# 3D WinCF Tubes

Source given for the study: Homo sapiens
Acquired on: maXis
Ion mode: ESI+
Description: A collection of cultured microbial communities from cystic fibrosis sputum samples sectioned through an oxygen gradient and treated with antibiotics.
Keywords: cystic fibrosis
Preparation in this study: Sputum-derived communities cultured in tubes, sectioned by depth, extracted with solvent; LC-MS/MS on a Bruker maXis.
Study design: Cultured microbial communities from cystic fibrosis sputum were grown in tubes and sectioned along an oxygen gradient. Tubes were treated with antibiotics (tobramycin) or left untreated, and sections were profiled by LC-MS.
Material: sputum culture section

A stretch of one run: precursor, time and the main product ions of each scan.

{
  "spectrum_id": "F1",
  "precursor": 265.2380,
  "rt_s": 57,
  "mz_array": [77.0438, 92.8972, 93.0670, 100.0747, 103.0525, 104.0481, 105.9629, 120.0797, 121.0830, 135.0300],
  "intensity_array": [90, 74, 110, 245, 228, 82, 87, 1000, 332, 72]
}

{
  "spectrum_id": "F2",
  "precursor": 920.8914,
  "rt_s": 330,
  "mz_array": [105.0622, 132.9864, 163.0404, 173.1344, 183.1600, 187.1470, 510.2391, 665.9302, 760.1898, 861.1878],
  "intensity_array": [1000, 723, 663, 759, 940, 771, 675, 771, 687, 892]
}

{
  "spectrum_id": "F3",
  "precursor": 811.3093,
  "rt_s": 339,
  "mz_array": [162.0547, 225.0155, 235.2376, 337.1263, 425.1351, 425.2007, 426.1377, 427.1349, 428.1344, 716.0448],
  "intensity_array": [46, 46, 48, 47, 1000, 59, 302, 190, 45, 50]
}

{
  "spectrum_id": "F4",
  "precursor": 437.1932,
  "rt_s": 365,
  "mz_array": [106.0691, 163.1115, 259.1106, 298.7698, 303.1177, 304.1228, 332.9343, 373.1292, 382.8878, 437.1910],
  "intensity_array": [54, 51, 57, 51, 70, 49, 53, 50, 50, 1000]
}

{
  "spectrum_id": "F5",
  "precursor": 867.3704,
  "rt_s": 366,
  "mz_array": [344.8232, 368.2189, 437.1954, 453.1677, 454.1682, 455.1681, 456.1789, 553.7601, 591.5637, 655.8423],
  "intensity_array": [38, 33, 43, 1000, 334, 146, 39, 37, 36, 43]
}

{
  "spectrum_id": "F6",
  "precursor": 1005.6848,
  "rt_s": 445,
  "mz_array": [104.1088, 140.0678, 184.0693, 506.3579, 523.1895, 524.3698, 525.3711, 546.3578, 547.4400, 796.5357],
  "intensity_array": [128, 114, 114, 178, 148, 1000, 288, 192, 117, 115]
}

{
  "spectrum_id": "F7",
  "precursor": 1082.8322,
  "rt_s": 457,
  "mz_array": [104.1028, 341.2083, 723.4882, 724.5035, 780.5524, 781.5470, 782.5658, 783.5707, 784.5741, 786.5032],
  "intensity_array": [75, 89, 134, 87, 245, 252, 1000, 467, 242, 82]
}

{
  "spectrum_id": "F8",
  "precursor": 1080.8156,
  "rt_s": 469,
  "mz_array": [599.5035, 723.4778, 725.5493, 780.5552, 781.5467, 781.5818, 782.5596, 783.5699, 784.5766, 835.6483],
  "intensity_array": [191, 166, 187, 135, 222, 295, 1000, 457, 210, 139]
}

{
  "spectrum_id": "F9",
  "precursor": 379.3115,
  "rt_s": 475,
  "mz_array": [120.0726, 121.0658, 122.0828, 195.0967, 198.0901, 223.1313, 318.8389, 325.2888, 343.2410, 379.3084],
  "intensity_array": [105, 117, 107, 103, 107, 122, 103, 113, 107, 1000]
}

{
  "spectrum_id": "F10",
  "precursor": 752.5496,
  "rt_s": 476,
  "mz_array": [138.0536, 165.1664, 184.0725, 264.2696, 307.0726, 365.9598, 389.3125, 551.4858, 622.2706, 737.5050],
  "intensity_array": [144, 157, 1000, 153, 162, 179, 216, 212, 157, 155]
}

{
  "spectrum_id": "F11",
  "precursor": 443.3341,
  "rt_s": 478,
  "mz_array": [86.0944, 147.0725, 192.1430, 242.0858, 284.2349, 290.8484, 349.3418, 364.3000, 368.3415, 443.3345],
  "intensity_array": [132, 132, 122, 148, 118, 122, 138, 126, 128, 1000]
}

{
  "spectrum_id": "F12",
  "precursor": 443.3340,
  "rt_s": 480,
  "mz_array": [84.0791, 112.1167, 128.0740, 168.0841, 174.0194, 178.1767, 240.0298, 242.0698, 441.3409, 443.3353],
  "intensity_array": [218, 246, 239, 225, 214, 211, 214, 225, 263, 1000]
}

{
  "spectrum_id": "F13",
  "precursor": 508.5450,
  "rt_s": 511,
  "mz_array": [116.0639, 123.0248, 184.0747, 253.1994, 264.2589, 268.3007, 284.2938, 311.1763, 373.3251, 508.5435],
  "intensity_array": [167, 133, 174, 137, 142, 149, 291, 156, 135, 1000]
}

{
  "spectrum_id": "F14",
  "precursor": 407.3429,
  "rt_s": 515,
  "mz_array": [85.0077, 119.0816, 124.0478, 182.0820, 184.0742, 185.0697, 195.0894, 264.2687, 265.2746, 407.3424],
  "intensity_array": [50, 49, 51, 65, 178, 68, 55, 120, 52, 1000]
}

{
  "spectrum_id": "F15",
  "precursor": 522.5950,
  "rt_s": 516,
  "mz_array": [95.0902, 117.0704, 171.0013, 177.1090, 183.1383, 184.0748, 189.0362, 245.2237, 279.1134, 522.5960],
  "intensity_array": [213, 157, 152, 174, 167, 263, 157, 159, 145, 1000]
}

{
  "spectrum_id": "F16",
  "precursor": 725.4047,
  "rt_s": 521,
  "mz_array": [89.1072, 184.0734, 361.2721, 362.2814, 542.4855, 544.5008, 659.2859, 666.4803, 667.4836, 668.4941],
  "intensity_array": [486, 1000, 466, 187, 312, 187, 325, 357, 173, 383]
}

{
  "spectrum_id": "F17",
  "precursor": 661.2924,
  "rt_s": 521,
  "mz_array": [136.0572, 137.0654, 184.0686, 185.0706, 191.1078, 530.3240, 615.1753, 659.1788, 659.2863, 661.2863],
  "intensity_array": [36, 41, 107, 33, 38, 33, 44, 37, 1000, 110]
}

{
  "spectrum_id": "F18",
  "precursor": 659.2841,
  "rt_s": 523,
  "mz_array": [104.1084, 137.1326, 169.1524, 184.0401, 184.0729, 408.9410, 485.3098, 582.2333, 583.2444, 659.2781],
  "intensity_array": [134, 132, 136, 134, 134, 132, 134, 138, 221, 1000]
}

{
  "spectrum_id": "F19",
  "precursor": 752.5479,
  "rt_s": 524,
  "mz_array": [86.1008, 97.0285, 146.9809, 184.0719, 185.0726, 328.3319, 361.2692, 551.5162, 573.4840, 694.5201],
  "intensity_array": [119, 118, 347, 1000, 126, 113, 231, 152, 133, 180]
}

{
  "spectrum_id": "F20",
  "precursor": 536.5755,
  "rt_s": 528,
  "mz_array": [88.0760, 95.0883, 283.1832, 284.2940, 285.7783, 325.3214, 368.2036, 397.3667, 398.3621, 536.5749],
  "intensity_array": [124, 120, 122, 141, 115, 122, 117, 191, 247, 1000]
}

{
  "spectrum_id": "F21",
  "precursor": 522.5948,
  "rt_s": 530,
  "mz_array": [181.0912, 210.2139, 261.1781, 264.2680, 270.3136, 285.7777, 322.3231, 391.4254, 520.4071, 522.5952],
  "intensity_array": [114, 101, 106, 215, 199, 106, 124, 103, 103, 1000]
}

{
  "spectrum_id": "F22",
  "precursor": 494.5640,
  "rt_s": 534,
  "mz_array": [152.0733, 170.0825, 184.0732, 227.1705, 268.3010, 270.2778, 283.2625, 343.3339, 492.5424, 494.5638],
  "intensity_array": [89, 97, 93, 92, 99, 160, 123, 100, 113, 1000]
}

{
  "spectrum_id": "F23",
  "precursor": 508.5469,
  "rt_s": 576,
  "mz_array": [97.0996, 133.1014, 140.0611, 256.2676, 284.2879, 410.3840, 421.3330, 432.2319, 506.4286, 508.5492],
  "intensity_array": [118, 127, 123, 171, 171, 109, 109, 107, 107, 1000]
}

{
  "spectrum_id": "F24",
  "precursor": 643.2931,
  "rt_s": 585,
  "mz_array": [108.0520, 133.0896, 216.1440, 227.1225, 284.1242, 455.1200, 510.1906, 511.1925, 622.3147, 643.2897],
  "intensity_array": [47, 52, 67, 82, 50, 48, 63, 66, 54, 1000]
}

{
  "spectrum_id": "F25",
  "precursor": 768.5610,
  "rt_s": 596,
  "mz_array": [164.0080, 184.0729, 195.0050, 577.5173, 625.5323, 627.5385, 628.5356, 707.4977, 709.5199, 723.4859],
  "intensity_array": [183, 1000, 122, 97, 78, 150, 113, 111, 96, 105]
}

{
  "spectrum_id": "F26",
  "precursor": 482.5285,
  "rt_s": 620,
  "mz_array": [169.1812, 256.3085, 258.2815, 280.3110, 326.3075, 336.3705, 337.3738, 369.3752, 464.5239, 480.5496],
  "intensity_array": [159, 142, 220, 172, 487, 386, 153, 177, 200, 1000]
}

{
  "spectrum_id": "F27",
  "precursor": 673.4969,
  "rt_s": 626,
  "mz_array": [103.0421, 140.0788, 291.1926, 340.2974, 391.2449, 423.4172, 495.5587, 585.5363, 670.6312, 673.4958],
  "intensity_array": [128, 126, 118, 118, 164, 128, 140, 140, 150, 1000]
}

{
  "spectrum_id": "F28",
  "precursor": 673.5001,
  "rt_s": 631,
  "mz_array": [87.0469, 184.0704, 281.2898, 335.2151, 337.2757, 391.2396, 563.4055, 585.5402, 671.4846, 673.4999],
  "intensity_array": [125, 119, 113, 121, 127, 183, 125, 115, 253, 1000]
}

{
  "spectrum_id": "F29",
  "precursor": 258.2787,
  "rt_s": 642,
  "mz_array": [109.0836, 123.0845, 133.0460, 146.0614, 147.0676, 157.0829, 175.0639, 188.0750, 189.0784, 244.1346],
  "intensity_array": [170, 194, 261, 270, 352, 170, 1000, 208, 239, 182]
}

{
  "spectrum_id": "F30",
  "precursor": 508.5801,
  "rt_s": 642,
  "mz_array": [141.0885, 222.2213, 254.2891, 254.3208, 256.2664, 286.3122, 311.2153, 332.2931, 463.3805, 508.5797],
  "intensity_array": [62, 70, 94, 64, 192, 98, 63, 66, 66, 1000]
}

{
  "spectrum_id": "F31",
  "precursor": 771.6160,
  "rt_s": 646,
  "mz_array": [97.1016, 107.0874, 164.0079, 184.0731, 195.0007, 341.2998, 627.5382, 628.5503, 629.5502, 771.6107],
  "intensity_array": [170, 204, 199, 1000, 354, 330, 219, 297, 203, 436]
}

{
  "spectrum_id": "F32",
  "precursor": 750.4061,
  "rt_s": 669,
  "mz_array": [164.0059, 184.0729, 186.0711, 213.1174, 392.2769, 607.5269, 709.3821, 710.3863, 711.3788, 711.7877],
  "intensity_array": [186, 323, 151, 157, 211, 151, 1000, 495, 590, 162]
}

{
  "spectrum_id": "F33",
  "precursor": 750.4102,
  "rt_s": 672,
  "mz_array": [184.0708, 361.2773, 575.5052, 605.5493, 606.5446, 709.3815, 709.4926, 710.3888, 711.3854, 747.6365],
  "intensity_array": [309, 190, 206, 192, 216, 1000, 172, 709, 579, 180]
}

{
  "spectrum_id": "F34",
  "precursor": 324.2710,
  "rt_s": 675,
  "mz_array": [99.0109, 100.0201, 112.0213, 113.0249, 138.0355, 180.9472, 199.1326, 224.1662, 296.7598, 324.2719],
  "intensity_array": [220, 68, 277, 141, 77, 76, 71, 72, 65, 1000]
}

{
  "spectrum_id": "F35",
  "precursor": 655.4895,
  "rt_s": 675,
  "mz_array": [102.0662, 135.9693, 152.0241, 351.2091, 373.2262, 460.3425, 488.9574, 538.5278, 598.1770, 655.4919],
  "intensity_array": [93, 82, 84, 78, 80, 89, 86, 80, 84, 1000]
}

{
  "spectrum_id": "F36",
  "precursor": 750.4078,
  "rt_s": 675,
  "mz_array": [294.3641, 607.5504, 615.4985, 666.4896, 709.3768, 709.5027, 710.3779, 711.3782, 712.3816, 747.5166],
  "intensity_array": [145, 157, 157, 151, 1000, 153, 462, 542, 190, 217]
}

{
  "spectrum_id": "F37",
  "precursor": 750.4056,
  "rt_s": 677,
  "mz_array": [96.0874, 118.0837, 184.0728, 265.2602, 611.5379, 709.3795, 710.3778, 711.3713, 711.4614, 712.3804],
  "intensity_array": [141, 141, 248, 176, 149, 1000, 604, 300, 161, 331]
}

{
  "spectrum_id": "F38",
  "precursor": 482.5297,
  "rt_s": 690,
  "mz_array": [97.0993, 102.0923, 158.0234, 254.2786, 256.2628, 282.3146, 479.5299, 480.4524, 480.5163, 482.5293],
  "intensity_array": [169, 161, 145, 357, 340, 325, 272, 152, 691, 1000]
}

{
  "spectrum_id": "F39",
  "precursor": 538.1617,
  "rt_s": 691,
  "mz_array": [149.0451, 167.0564, 282.0404, 282.2746, 282.3142, 299.0613, 299.3078, 300.3078, 344.9821, 536.5802],
  "intensity_array": [290, 178, 153, 337, 184, 191, 151, 150, 227, 1000]
}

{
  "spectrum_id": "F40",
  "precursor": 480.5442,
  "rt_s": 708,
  "mz_array": [119.0898, 179.0690, 228.2315, 256.2612, 282.3100, 338.3743, 390.3718, 439.0294, 464.5232, 480.5383],
  "intensity_array": [154, 171, 168, 151, 222, 146, 151, 163, 173, 1000]
}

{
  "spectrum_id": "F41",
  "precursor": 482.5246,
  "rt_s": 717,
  "mz_array": [46.9502, 162.0960, 254.2886, 256.2746, 256.3013, 282.3105, 283.1773, 413.3602, 480.5437, 482.5244],
  "intensity_array": [192, 183, 186, 241, 189, 238, 189, 226, 1000, 549]
}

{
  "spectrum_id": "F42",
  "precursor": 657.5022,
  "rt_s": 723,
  "mz_array": [125.1411, 138.0955, 167.1518, 339.3215, 361.3000, 389.2643, 598.4609, 602.5187, 654.4815, 657.5043],
  "intensity_array": [111, 107, 119, 141, 111, 105, 111, 114, 121, 1000]
}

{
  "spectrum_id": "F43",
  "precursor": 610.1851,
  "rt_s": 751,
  "mz_array": [149.0458, 221.0813, 239.0939, 266.9995, 281.0532, 285.0090, 299.0605, 355.0699, 356.0692, 418.9934],
  "intensity_array": [301, 445, 399, 303, 321, 419, 668, 1000, 258, 408]
}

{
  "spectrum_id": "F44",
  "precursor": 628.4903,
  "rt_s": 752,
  "mz_array": [131.0609, 200.9939, 232.1499, 233.0261, 341.9500, 560.4986, 561.5032, 562.5129, 583.5459, 625.4355],
  "intensity_array": [105, 97, 100, 97, 98, 1000, 325, 133, 110, 102]
}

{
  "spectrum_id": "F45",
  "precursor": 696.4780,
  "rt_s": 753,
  "mz_array": [248.2295, 362.9170, 514.4506, 560.5040, 561.5084, 562.5124, 629.5228, 639.4470, 693.5998, 694.6204],
  "intensity_array": [144, 151, 147, 1000, 502, 207, 147, 173, 224, 192]
}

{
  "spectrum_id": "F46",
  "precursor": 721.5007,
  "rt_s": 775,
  "mz_array": [193.1841, 203.1291, 495.2780, 542.4800, 551.3277, 577.5186, 607.3726, 666.4780, 685.4271, 718.5322],
  "intensity_array": [99, 91, 104, 109, 152, 111, 95, 115, 1000, 89]
}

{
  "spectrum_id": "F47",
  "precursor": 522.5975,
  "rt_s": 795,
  "mz_array": [61.0714, 84.0848, 124.0902, 129.1429, 167.9790, 177.1307, 184.0750, 379.7794, 514.2173, 522.5967],
  "intensity_array": [159, 175, 150, 153, 180, 157, 164, 157, 175, 1000]
}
